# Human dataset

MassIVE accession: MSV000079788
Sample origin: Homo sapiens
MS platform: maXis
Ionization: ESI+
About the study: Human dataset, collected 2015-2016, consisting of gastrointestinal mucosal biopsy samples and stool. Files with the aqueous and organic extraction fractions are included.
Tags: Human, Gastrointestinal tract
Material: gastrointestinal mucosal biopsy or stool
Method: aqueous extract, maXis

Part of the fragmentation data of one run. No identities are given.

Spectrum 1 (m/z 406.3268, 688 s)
peak_mz;abundance
146.973;0.081
157.019;0.073
159.031;0.074
181.951;0.083
184.067;0.101
226.046;0.066
237.057;0.066
240.038;0.104
240.116;0.073
243.088;0.075
305.227;0.103
309.712;0.068
315.235;0.104
321.207;0.866
322.216;0.212
339.219;1.000
340.221;0.130
341.214;0.087
357.233;0.234
360.321;0.150
361.323;0.120
406.326;0.073

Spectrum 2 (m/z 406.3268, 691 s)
peak_mz;abundance
155.037;0.096
168.882;0.098
210.965;0.092
215.099;0.145
264.257;0.152
266.158;0.096
287.833;0.103
287.944;0.098
304.994;0.098
321.205;0.749
321.349;0.119
322.211;0.257
337.194;0.099
338.208;0.096
339.222;1.000
339.258;0.141
340.222;0.162
357.230;0.232
358.239;0.105
361.323;0.110
363.213;0.099
363.243;0.098

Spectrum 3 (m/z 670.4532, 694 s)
peak_mz;abundance
99.078;0.115
162.973;0.123
175.014;0.121
267.946;0.130
286.130;0.132
300.178;0.132
309.102;0.119
358.084;0.123
381.084;0.134
417.104;0.134
436.839;0.123
469.257;0.140
470.724;0.129
477.823;0.117
491.034;0.134
589.333;0.119
613.422;0.119
622.030;0.184
623.009;0.157
666.831;0.113
667.924;0.119
670.455;1.000

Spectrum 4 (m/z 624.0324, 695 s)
peak_mz;abundance
289.942;0.031
331.955;0.024
351.961;0.025
393.969;0.051
413.976;0.032
455.983;0.026
475.990;0.046
477.989;0.065
540.004;0.157
558.016;0.058
622.029;1.000
624.032;0.025

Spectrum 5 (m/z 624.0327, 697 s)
peak_mz;abundance
393.973;0.031
413.975;0.021
455.984;0.029
475.993;0.039
477.985;0.050
540.006;0.133
558.016;0.057
622.029;1.000
624.029;0.026

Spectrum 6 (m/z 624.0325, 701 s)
peak_mz;abundance
331.957;0.021
393.971;0.023
413.975;0.020
415.969;0.031
455.992;0.024
475.988;0.027
477.984;0.051
540.006;0.115
558.019;0.046
622.029;1.000
624.031;0.046

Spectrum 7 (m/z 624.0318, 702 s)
peak_mz;abundance
393.973;0.024
413.977;0.034
415.972;0.025
455.986;0.020
475.997;0.037
477.990;0.056
540.004;0.122
541.012;0.024
558.017;0.044
622.029;1.000
624.036;0.030

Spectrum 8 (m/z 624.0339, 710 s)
peak_mz;abundance
331.951;0.020
393.971;0.035
413.977;0.025
415.970;0.020
455.985;0.035
475.992;0.032
477.989;0.064
540.004;0.116
541.009;0.024
558.017;0.061
622.029;1.000
624.034;0.027

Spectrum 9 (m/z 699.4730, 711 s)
peak_mz;abundance
114.974;0.093
146.985;0.113
184.073;0.507
206.949;0.093
232.119;0.096
254.962;0.106
261.023;0.098
263.236;0.110
280.849;0.093
292.297;0.091
313.189;0.120
330.016;0.113
339.300;0.126
355.746;0.140
404.383;0.091
412.921;0.101
413.305;0.146
501.257;0.101
514.452;0.126
559.213;0.106
605.473;0.143
699.478;1.000

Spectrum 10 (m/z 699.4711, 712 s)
peak_mz;abundance
184.074;0.592
259.065;0.135
308.952;0.157
329.076;0.124
337.268;0.124
348.917;0.126
355.937;0.135
361.085;0.146
363.357;0.146
366.151;0.124
368.241;0.126
389.243;0.129
432.068;0.133
443.780;0.133
447.299;0.153
479.413;0.144
492.756;0.137
516.684;0.126
519.248;0.149
580.141;0.140
659.282;0.166
699.477;1.000

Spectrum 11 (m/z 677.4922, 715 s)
peak_mz;abundance
109.096;0.142
110.070;0.136
117.086;0.226
149.912;0.122
184.073;1.000
250.917;0.122
285.239;0.120
288.113;0.124
290.174;0.114
298.877;0.114
298.987;0.118
309.236;0.116
316.144;0.114
324.030;0.136
339.278;0.122
385.979;0.134
406.058;0.124
444.753;0.142
483.356;0.122
496.678;0.124
507.264;0.128
517.848;0.128

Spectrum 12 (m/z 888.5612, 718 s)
peak_mz;abundance
93.068;0.128
105.068;0.162
109.098;0.154
111.115;0.156
133.103;0.151
184.070;0.174
187.145;0.182
267.269;0.164
283.018;0.554
341.302;0.696
342.307;0.198
605.548;0.170
606.556;0.154
623.544;0.119
627.536;1.000
628.534;0.534
629.540;0.596
631.546;0.188
679.741;0.144
878.417;0.120
885.538;0.156
886.553;0.136

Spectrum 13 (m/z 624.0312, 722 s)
peak_mz;abundance
351.956;0.020
393.968;0.034
413.974;0.032
415.974;0.026
455.986;0.034
475.991;0.033
477.989;0.050
540.005;0.110
541.013;0.021
558.019;0.035
622.029;1.000
624.030;0.043

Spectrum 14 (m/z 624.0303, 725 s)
peak_mz;abundance
393.971;0.023
475.995;0.045
477.989;0.054
540.006;0.115
541.007;0.031
558.016;0.045
622.029;1.000
624.036;0.025

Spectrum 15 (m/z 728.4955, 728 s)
peak_mz;abundance
115.030;0.107
126.067;0.169
166.087;0.133
184.071;0.602
203.031;0.105
288.012;0.107
337.281;0.117
341.235;0.121
391.036;0.107
391.280;0.108
418.118;0.119
420.277;0.108
473.405;0.112
593.836;0.128
618.887;0.142
631.547;0.110
631.772;0.110
666.476;0.181
667.481;0.115
668.488;0.123
689.720;0.108
728.492;1.000

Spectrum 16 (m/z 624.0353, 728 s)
peak_mz;abundance
331.949;0.022
393.969;0.031
455.988;0.033
475.992;0.031
477.990;0.054
540.006;0.119
541.006;0.023
558.014;0.054
622.029;1.000
624.031;0.022

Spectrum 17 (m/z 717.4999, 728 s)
peak_mz;abundance
65.094;0.194
93.067;0.167
95.082;0.172
117.088;0.191
140.014;0.188
151.005;0.164
157.099;0.188
184.072;1.000
186.129;0.185
248.188;0.164
284.293;0.167
313.203;0.317
389.249;0.406
436.207;0.161
437.180;0.185
447.291;0.169
482.276;0.167
560.786;0.175
563.380;0.438
621.410;0.280
641.347;0.177
688.184;0.196

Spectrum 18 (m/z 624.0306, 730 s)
peak_mz;abundance
393.971;0.030
413.972;0.037
455.982;0.030
475.991;0.034
477.989;0.049
540.005;0.130
541.006;0.023
558.017;0.051
622.029;1.000
624.031;0.025

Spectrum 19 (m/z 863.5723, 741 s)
peak_mz;abundance
111.079;0.127
135.115;0.140
184.071;0.538
207.997;0.173
259.146;0.146
267.271;0.207
283.011;0.158
341.307;0.152
352.282;0.164
436.232;0.129
439.330;0.222
569.311;0.142
600.523;0.136
601.528;0.136
603.531;1.000
604.533;0.509
605.548;0.407
606.551;0.160
674.796;0.125
675.631;0.160
703.467;0.131
782.563;0.158

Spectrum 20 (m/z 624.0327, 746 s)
peak_mz;abundance
331.951;0.021
393.969;0.036
413.978;0.030
415.968;0.024
455.990;0.024
457.981;0.023
475.990;0.029
477.988;0.057
540.005;0.116
558.016;0.033
622.030;1.000
624.036;0.032

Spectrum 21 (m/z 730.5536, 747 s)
peak_mz;abundance
104.103;0.075
109.098;0.057
124.997;0.075
184.072;1.000
185.076;0.058
185.892;0.061
186.076;0.087
339.292;0.117
340.298;0.074
365.317;0.057
371.264;0.058
392.355;0.060
523.238;0.053
535.749;0.056
554.507;0.065
585.691;0.058
589.546;0.055
591.422;0.057
607.046;0.054
618.976;0.053
670.413;0.062
728.998;0.083

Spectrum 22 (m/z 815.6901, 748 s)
peak_mz;abundance
95.085;0.065
109.101;0.030
125.000;0.044
163.144;0.038
177.161;0.042
184.072;1.000
185.074;0.065
207.998;0.120
271.230;0.028
342.304;0.030
354.289;0.034
376.271;0.038
543.817;0.031
554.507;0.032
566.744;0.031
629.553;0.115
630.550;0.091
631.562;0.166
632.574;0.040
633.568;0.047
673.645;0.034
815.694;0.046

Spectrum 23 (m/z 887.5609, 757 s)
peak_mz;abundance
95.090;0.166
123.118;0.150
127.146;0.113
166.096;0.097
171.117;0.101
184.070;0.389
203.177;0.135
245.220;0.158
267.270;0.146
269.226;0.156
283.019;0.777
284.024;0.101
287.243;0.096
341.304;0.618
342.308;0.238
603.532;0.178
626.539;0.113
627.528;1.000
628.534;0.576
629.545;0.399
885.552;0.135
885.561;0.108

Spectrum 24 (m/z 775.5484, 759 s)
peak_mz;abundance
154.031;0.101
184.072;1.000
186.084;0.104
195.000;0.151
233.172;0.124
324.131;0.103
371.234;0.127
385.262;0.201
389.250;0.118
389.266;0.118
390.253;0.143
447.289;0.119
495.402;0.101
564.374;0.116
593.525;0.107
601.515;0.143
603.530;0.109
604.535;0.116
621.424;0.118
622.414;0.106
681.485;0.112
737.480;0.118

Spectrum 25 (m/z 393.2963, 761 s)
peak_mz;abundance
110.970;0.101
133.972;0.101
143.000;0.093
165.928;0.086
172.951;0.108
184.069;0.154
184.892;0.093
194.055;0.112
200.974;0.103
219.992;0.092
230.923;0.092
233.072;0.143
234.932;0.088
255.112;0.112
264.272;0.108
281.177;0.104
282.188;0.097
300.155;0.117
310.981;0.103
343.182;0.088
385.163;0.084
393.292;1.000

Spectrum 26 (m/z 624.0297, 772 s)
peak_mz;abundance
351.960;0.021
415.970;0.040
455.988;0.032
475.996;0.029
477.987;0.070
540.007;0.153
558.021;0.067
622.028;1.000
624.036;0.027

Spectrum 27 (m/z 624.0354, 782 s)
peak_mz;abundance
289.947;0.023
331.952;0.025
393.973;0.020
413.979;0.022
415.974;0.022
455.988;0.028
475.991;0.031
477.991;0.059
540.006;0.141
541.010;0.025
558.013;0.048
622.028;1.000
624.035;0.039

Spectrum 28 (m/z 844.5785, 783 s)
peak_mz;abundance
95.088;0.137
109.100;0.170
137.098;0.098
184.071;0.747
185.073;0.091
193.191;0.082
204.158;0.105
273.171;0.098
282.268;0.099
405.136;0.112
607.556;0.091
609.731;0.084
656.562;0.181
657.570;0.088
658.591;0.085
659.581;0.187
660.575;0.109
660.612;0.118
661.608;0.200
662.606;0.094
764.412;0.092
844.571;1.000

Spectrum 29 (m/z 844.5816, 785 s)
peak_mz;abundance
155.012;0.164
175.146;0.139
184.074;0.967
184.108;0.109
185.078;0.098
211.086;0.119
287.981;0.106
302.204;0.128
337.279;0.141
341.311;0.101
505.383;0.101
619.387;0.101
643.577;0.123
655.557;0.119
656.564;0.162
657.570;0.177
658.581;0.159
659.594;0.267
661.608;0.252
828.410;0.104
842.587;0.111
844.577;1.000

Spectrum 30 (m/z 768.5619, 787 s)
peak_mz;abundance
120.086;0.091
123.116;0.148
135.115;0.134
160.117;0.087
184.072;1.000
204.187;0.094
251.059;0.091
259.162;0.086
267.267;0.093
287.226;0.156
341.306;0.259
395.316;0.112
623.506;0.128
624.501;0.153
625.518;0.156
626.517;0.090
627.529;0.243
628.538;0.181
629.545;0.189
630.537;0.093
766.579;0.102
768.556;0.098

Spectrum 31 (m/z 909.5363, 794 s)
peak_mz;abundance
173.137;0.095
184.072;0.173
207.020;0.097
212.053;0.124
248.226;0.115
283.018;1.000
284.026;0.171
285.034;0.142
301.021;0.097
305.978;0.210
336.344;0.097
341.304;0.092
489.025;0.103
494.184;0.092
623.345;0.100
627.538;0.165
629.553;0.136
632.552;0.089
649.510;0.110
906.491;0.100
907.517;0.137
909.540;0.385

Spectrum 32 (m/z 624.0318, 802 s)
peak_mz;abundance
351.962;0.027
393.970;0.025
413.978;0.021
415.974;0.042
455.986;0.028
475.992;0.041
477.988;0.038
540.004;0.144
558.020;0.049
622.028;1.000
624.032;0.028

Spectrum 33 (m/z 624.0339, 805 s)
peak_mz;abundance
331.950;0.024
413.973;0.022
415.971;0.034
455.985;0.023
475.993;0.045
477.989;0.059
540.004;0.139
558.014;0.067
622.028;1.000
624.033;0.030

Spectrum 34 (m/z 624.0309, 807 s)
peak_mz;abundance
393.971;0.046
415.971;0.025
455.983;0.025
475.990;0.048
477.990;0.069
540.006;0.121
541.008;0.025
558.017;0.061
622.029;1.000
624.031;0.033

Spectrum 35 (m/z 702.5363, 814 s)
peak_mz;abundance
60.903;0.079
97.062;0.104
125.004;0.124
133.103;0.084
166.062;0.079
184.073;1.000
185.076;0.190
232.122;0.072
235.124;0.071
264.233;0.079
264.267;0.072
282.272;0.070
311.258;0.128
337.276;0.095
339.285;0.270
340.305;0.156
342.342;0.072
364.265;0.112
395.480;0.076
522.523;0.080
603.520;0.111
604.546;0.094

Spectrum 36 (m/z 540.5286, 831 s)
peak_mz;abundance
97.062;0.121
97.099;0.133
110.031;0.166
112.042;0.130
152.093;0.119
170.141;0.119
199.229;0.119
239.256;0.128
249.070;0.133
250.898;0.148
252.267;0.393
256.260;0.261
264.268;1.000
265.272;0.236
282.278;0.389
283.282;0.182
284.293;0.373
286.814;0.128
314.275;0.128
504.492;0.169
522.517;0.180
523.522;0.267

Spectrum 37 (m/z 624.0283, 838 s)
peak_mz;abundance
331.950;0.033
393.970;0.036
455.987;0.028
475.996;0.033
477.991;0.054
540.006;0.111
558.016;0.025
622.029;1.000
624.033;0.032

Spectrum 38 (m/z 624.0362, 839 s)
peak_mz;abundance
289.940;0.026
393.971;0.024
455.988;0.026
475.994;0.034
477.990;0.045
540.006;0.142
558.019;0.045
622.030;1.000
624.036;0.024

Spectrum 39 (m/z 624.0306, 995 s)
peak_mz;abundance
331.951;0.020
393.970;0.032
455.986;0.029
475.995;0.028
477.988;0.075
540.005;0.117
558.019;0.052
622.029;1.000
624.030;0.021

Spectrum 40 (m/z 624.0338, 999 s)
peak_mz;abundance
393.972;0.026
413.974;0.023
415.975;0.022
455.988;0.034
475.990;0.042
477.990;0.058
540.007;0.164
541.010;0.024
558.015;0.045
622.029;1.000
624.031;0.028

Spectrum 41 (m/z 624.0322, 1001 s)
peak_mz;abundance
415.972;0.021
455.987;0.026
475.993;0.032
477.987;0.048
540.005;0.115
558.016;0.041
622.029;1.000
624.031;0.027

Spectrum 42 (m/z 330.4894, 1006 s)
peak_mz;abundance
105.983;0.149
128.868;0.222
156.869;0.146
161.862;0.149
172.861;0.604
174.899;0.157
190.872;1.000
200.865;0.199
201.870;0.236
202.871;0.266
204.887;0.251
208.883;0.412
215.896;0.224
226.892;0.354
227.890;0.193
236.876;0.343
246.863;0.479
247.893;0.144
248.935;0.155
253.892;0.201
254.883;0.184
264.876;0.272
